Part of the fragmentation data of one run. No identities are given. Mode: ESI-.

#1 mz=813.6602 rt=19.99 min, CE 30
pk 138.2410 90
pk 373.1609 100
pk 540.9327 100
pk 729.2198 95

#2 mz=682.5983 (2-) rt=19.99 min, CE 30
pk 175.1449 70
pk 193.1073 65
pk 205.4438 64
pk 332.6885 77
pk 528.2138 78
pk 600.9905 85
pk 622.5824 100
pk 1244.7627 81

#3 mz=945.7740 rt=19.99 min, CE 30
pk 183.5440 90
pk 240.2636 100
pk 326.5632 98
pk 783.4067 95

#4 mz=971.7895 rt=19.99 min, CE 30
pk 132.1037 85
pk 156.0277 88
pk 168.1997 100
pk 396.4089 96
pk 855.8621 98

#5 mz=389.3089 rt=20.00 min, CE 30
pk 59.0139 100

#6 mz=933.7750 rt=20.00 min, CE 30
pk 130.7403 96
pk 352.7669 98
pk 395.3753 100

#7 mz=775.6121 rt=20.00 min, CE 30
pk 152.9960 11
pk 164.1861 8
pk 305.2482 63
pk 306.2527 12
pk 340.8356 7
pk 680.7365 8
pk 715.5899 100
pk 716.5996 13

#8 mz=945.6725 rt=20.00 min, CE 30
pk 116.4093 93
pk 134.4135 96
pk 193.6257 96
pk 200.8457 99
pk 225.7550 90
pk 385.2603 100

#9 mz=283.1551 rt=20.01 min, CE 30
pk 283.1984 1
pk 283.2641 100
pk 283.3466 1

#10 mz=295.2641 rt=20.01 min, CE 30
pk 280.2140 14
pk 295.2647 100

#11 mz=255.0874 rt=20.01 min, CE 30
pk 173.0447 100

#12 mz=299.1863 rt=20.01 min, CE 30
pk 54.9562 20
pk 59.0138 100
pk 217.0031 85

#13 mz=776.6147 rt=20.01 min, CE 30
pk 81.8692 10
pk 305.2497 43
pk 306.2542 20
pk 330.0054 11
pk 358.6606 11
pk 389.2541 21
pk 614.7967 12
pk 639.5933 12
pk 716.5944 100
pk 744.6595 12

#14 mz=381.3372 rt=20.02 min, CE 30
pk 104.7478 32
pk 113.2736 34
pk 121.0299 32
pk 189.6713 31
pk 267.1833 28
pk 381.3363 100

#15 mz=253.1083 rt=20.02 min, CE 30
pk 148.8780 22
pk 148.9771 22
pk 209.1546 100

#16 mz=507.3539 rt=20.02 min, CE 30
pk 59.0139 100
pk 61.9882 31
pk 81.0291 29
pk 220.2799 35

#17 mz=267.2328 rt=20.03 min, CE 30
pk 132.8466 7
pk 267.2324 100

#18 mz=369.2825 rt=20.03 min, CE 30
pk 50.0382 14
pk 59.0139 21
pk 59.9548 14
pk 99.0089 24
pk 116.1240 13
pk 141.0180 22
pk 369.2846 100

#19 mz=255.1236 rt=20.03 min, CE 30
pk 255.1988 6
pk 255.2326 100

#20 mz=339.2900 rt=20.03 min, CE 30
pk 121.0301 15
pk 208.2019 13
pk 339.2879 100

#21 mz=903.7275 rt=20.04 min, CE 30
pk 297.8033 81
pk 304.8956 88
pk 476.9152 100
pk 797.9081 91

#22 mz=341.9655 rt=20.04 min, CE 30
pk 59.0139 20
pk 61.9882 20
pk 63.9269 14
pk 68.9959 20
pk 112.9851 100
pk 160.1574 15

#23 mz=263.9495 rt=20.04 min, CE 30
pk 77.0909 100
pk 77.3300 93
pk 218.2483 99

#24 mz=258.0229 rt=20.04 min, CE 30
pk 105.7953 31
pk 116.2772 27
pk 173.0466 100

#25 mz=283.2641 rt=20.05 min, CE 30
pk 283.1982 1
pk 283.2642 100
pk 283.3468 1

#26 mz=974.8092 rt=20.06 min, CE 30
pk 214.8779 97
pk 289.9730 82
pk 301.8398 100
pk 538.1599 95
pk 546.7792 85

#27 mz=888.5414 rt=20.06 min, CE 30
pk 94.7040 77
pk 101.1104 100
pk 119.5316 91
pk 174.2686 83

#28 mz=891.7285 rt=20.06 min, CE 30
pk 146.0484 92
pk 421.4698 95
pk 669.1838 100

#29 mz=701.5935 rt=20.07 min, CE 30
pk 79.8837 20
pk 80.0361 25
pk 137.0774 26
pk 204.0658 26
pk 445.1302 19
pk 641.5710 100

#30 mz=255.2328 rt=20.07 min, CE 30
pk 173.0455 1
pk 255.2326 100

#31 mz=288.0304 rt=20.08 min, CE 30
pk 59.0138 100
pk 185.9625 4
pk 203.9730 12
pk 227.9729 13
pk 228.9803 4

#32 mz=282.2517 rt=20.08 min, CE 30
pk 57.9103 5
pk 100.2950 6
pk 282.2517 100

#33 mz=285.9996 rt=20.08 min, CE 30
pk 59.0138 100

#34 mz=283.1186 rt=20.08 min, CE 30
pk 282.2522 1
pk 283.1986 1
pk 283.2642 100

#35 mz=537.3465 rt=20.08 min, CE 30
pk 59.0138 100
pk 282.7233 31
pk 449.3018 44
pk 461.2369 42
pk 477.3260 86

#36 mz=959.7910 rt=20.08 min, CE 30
pk 231.8290 100
pk 545.7347 86

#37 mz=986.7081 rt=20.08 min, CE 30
pk 127.5419 95
pk 166.0021 92
pk 255.5904 81
pk 385.8517 99
pk 503.0115 100

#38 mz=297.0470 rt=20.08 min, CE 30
pk 60.9004 58
pk 75.0941 65
pk 121.0289 79
pk 215.0930 100
pk 276.2455 73
pk 297.0475 64

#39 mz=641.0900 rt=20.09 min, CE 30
pk 94.9971 100
pk 109.9735 57
pk 268.9158 54

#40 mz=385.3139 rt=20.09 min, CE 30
pk 50.0485 28
pk 59.0140 51
pk 70.0979 29
pk 369.2841 100
pk 385.3129 50

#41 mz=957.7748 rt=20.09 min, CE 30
pk 197.8210 100
pk 366.9716 91
pk 495.2309 87
pk 592.9292 89
pk 682.7738 96

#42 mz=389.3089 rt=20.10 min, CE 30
pk 59.0139 100

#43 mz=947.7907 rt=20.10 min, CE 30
pk 184.0933 83
pk 237.8433 86
pk 240.8799 89
pk 290.1811 81
pk 328.1537 85
pk 332.7115 88
pk 474.4436 86
pk 506.9050 92
pk 506.9948 100
pk 599.4323 85
pk 622.7410 98
pk 633.2600 88
pk 804.2755 98
pk 860.0754 83

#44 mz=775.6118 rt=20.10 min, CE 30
pk 100.9319 7
pk 162.1949 7
pk 237.2280 7
pk 305.2506 21
pk 387.2751 10
pk 436.1219 8
pk 506.0163 7
pk 632.3569 7
pk 715.5941 100
pk 716.5897 19

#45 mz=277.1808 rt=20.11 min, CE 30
pk 59.0140 39
pk 77.5089 17
pk 78.2370 18
pk 83.4660 14
pk 91.5489 15
pk 93.6856 14
pk 166.3927 16
pk 277.1834 100

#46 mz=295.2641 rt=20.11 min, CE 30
pk 272.9352 16
pk 295.2654 100

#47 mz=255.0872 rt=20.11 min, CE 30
pk 173.0449 100

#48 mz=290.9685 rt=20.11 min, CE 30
pk 59.0139 16
pk 61.9882 100
pk 82.9802 6
pk 127.0015 14
pk 184.9557 9
pk 191.0271 7
pk 246.2943 7

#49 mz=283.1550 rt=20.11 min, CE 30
pk 283.1986 1
pk 283.2642 100
pk 283.3469 1

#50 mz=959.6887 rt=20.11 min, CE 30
pk 119.7411 100
pk 318.1500 90

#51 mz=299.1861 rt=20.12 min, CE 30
pk 59.0139 80
pk 87.0090 32
pk 217.0018 100

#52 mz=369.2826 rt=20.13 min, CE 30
pk 59.0137 25
pk 87.1174 11
pk 99.0094 19
pk 280.9816 14
pk 369.2853 100

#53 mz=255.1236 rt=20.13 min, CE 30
pk 87.0084 100

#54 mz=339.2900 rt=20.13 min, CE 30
pk 59.0139 14
pk 61.9881 17
pk 270.2974 15
pk 289.2261 13
pk 339.2874 100

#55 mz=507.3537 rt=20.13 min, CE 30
pk 58.9217 39
pk 59.0139 100
pk 236.0874 38
pk 360.7828 34
pk 405.2853 42
pk 447.3344 37

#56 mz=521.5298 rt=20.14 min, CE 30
pk 146.1875 10
pk 266.4568 9
pk 394.5093 10
pk 521.5316 100

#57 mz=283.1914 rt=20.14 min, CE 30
pk 283.1975 1
pk 283.2641 100
pk 283.3468 1

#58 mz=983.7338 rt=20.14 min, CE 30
pk 120.3266 91
pk 146.2697 84
pk 799.0947 100

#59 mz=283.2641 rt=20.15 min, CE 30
pk 283.1976 1
pk 283.2641 100
pk 283.3467 1

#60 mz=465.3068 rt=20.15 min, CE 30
pk 59.0138 100
pk 61.9885 6
pk 90.0562 5
pk 405.2887 34

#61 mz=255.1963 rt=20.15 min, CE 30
pk 173.0460 15
pk 255.1991 100

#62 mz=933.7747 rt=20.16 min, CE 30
pk 144.6420 100
pk 297.5375 94
pk 395.4162 84
pk 732.2121 94

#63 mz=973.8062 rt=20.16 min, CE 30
pk 382.8563 100
pk 399.9557 97
pk 551.1631 86
pk 870.5041 92

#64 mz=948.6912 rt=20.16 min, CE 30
pk 456.8163 91
pk 535.0856 81
pk 629.5373 76
pk 683.6689 100

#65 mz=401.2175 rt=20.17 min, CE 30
pk 59.0139 100
pk 95.8723 34
pk 120.8661 34
pk 126.8639 33

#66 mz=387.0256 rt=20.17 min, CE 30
pk 59.0137 57
pk 79.9444 14
pk 102.9957 16
pk 141.0167 100

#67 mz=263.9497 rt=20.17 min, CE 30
pk 67.5666 88
pk 103.2249 99
pk 151.7482 100

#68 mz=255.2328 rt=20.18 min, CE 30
pk 173.0461 1
pk 255.2327 100

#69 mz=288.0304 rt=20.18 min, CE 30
pk 59.0138 100
pk 185.9623 5
pk 203.9727 10
pk 227.9730 16
pk 228.9809 3

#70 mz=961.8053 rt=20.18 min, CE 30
pk 128.0978 83
pk 135.8985 75
pk 502.0940 85
pk 688.8157 100
pk 801.7316 90

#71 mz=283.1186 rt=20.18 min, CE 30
pk 282.2523 2
pk 283.1987 1
pk 283.2642 100
pk 283.3469 1

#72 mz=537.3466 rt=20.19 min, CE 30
pk 59.0138 100
pk 97.1108 24
pk 97.3202 25
pk 114.3782 23
pk 121.4984 26
pk 477.3278 63

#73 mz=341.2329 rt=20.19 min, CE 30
pk 59.0139 39
pk 68.9957 25
pk 112.9858 100
pk 124.1151 21
pk 125.9828 26
pk 174.9136 26
pk 280.8285 23
pk 341.2323 39

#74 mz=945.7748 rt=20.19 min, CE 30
pk 99.9422 58
pk 281.2482 79
pk 305.2494 100
pk 667.0866 71
pk 672.2965 60

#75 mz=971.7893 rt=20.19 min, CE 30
pk 110.3637 93
pk 321.9829 100
pk 598.5522 92

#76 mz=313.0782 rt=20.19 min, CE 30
pk 59.0139 18
pk 74.9909 7
pk 91.0219 100
pk 118.8618 5

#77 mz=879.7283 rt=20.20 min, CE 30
pk 161.8533 83
pk 193.0537 80
pk 308.2300 93
pk 320.0923 78
pk 422.1665 100

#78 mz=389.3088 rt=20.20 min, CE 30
pk 59.0139 100

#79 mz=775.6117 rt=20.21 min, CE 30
pk 83.9705 9
pk 114.0756 10
pk 230.8161 9
pk 268.7470 7
pk 305.2490 15
pk 405.2770 9
pk 715.5937 100
pk 716.5918 30

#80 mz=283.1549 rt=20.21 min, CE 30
pk 283.1561 1
pk 283.1986 1
pk 283.2641 100
pk 283.3465 1

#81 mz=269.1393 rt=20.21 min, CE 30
pk 59.0139 100

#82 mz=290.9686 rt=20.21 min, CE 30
pk 59.0140 19
pk 61.9882 100
pk 127.0017 9
pk 141.0173 9

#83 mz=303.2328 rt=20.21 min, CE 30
pk 59.0139 100
pk 73.0295 29
pk 87.0088 56
pk 97.0657 34
pk 108.1270 29
pk 176.8770 26
pk 185.0833 47
pk 303.2298 78

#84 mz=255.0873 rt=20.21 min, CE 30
pk 173.0459 100

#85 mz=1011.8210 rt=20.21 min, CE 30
pk 281.2484 100
pk 282.2116 11
pk 282.2521 37
pk 283.2640 25
pk 284.2677 15
pk 566.2073 12
pk 1011.8334 39

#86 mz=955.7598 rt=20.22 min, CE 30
pk 241.2161 84
pk 294.0695 70
pk 437.3103 77
pk 452.8066 100
pk 495.1281 73

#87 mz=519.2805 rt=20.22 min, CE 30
pk 59.0136 62
pk 99.0194 48
pk 112.9856 100
pk 127.0422 48
pk 158.9462 54
pk 167.8387 56
pk 470.5242 70

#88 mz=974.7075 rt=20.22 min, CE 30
pk 134.9995 80
pk 232.2107 73
pk 398.0910 80
pk 885.0949 100

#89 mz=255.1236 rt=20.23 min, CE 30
pk 173.0446 100
pk 255.1225 87

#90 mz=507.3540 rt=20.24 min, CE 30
pk 59.0138 100
pk 70.9617 29
pk 94.9992 34
pk 173.0747 32
pk 190.2037 29
pk 322.2774 32
pk 402.1644 29

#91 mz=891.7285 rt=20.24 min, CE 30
pk 102.0913 81
pk 121.0280 81
pk 221.9012 86
pk 268.7144 100
pk 317.7406 95
pk 520.6461 81
pk 538.0887 91

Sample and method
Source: Caenorhabditis elegans
Acquired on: Thermo Orbitrap ID-X Tribrid
Run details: time: day 1 adult; method: negative mode lipidomics, C18; medium: NGM plates with OP50, 51 mM NaCl; material: whole worms (day 1 adults); genotype: wild type; chromatography: Reversed phase; Thermo Accucore Vanquish C18+ UHPLC (100 x 2.1mm, 1.5um)
Dataset: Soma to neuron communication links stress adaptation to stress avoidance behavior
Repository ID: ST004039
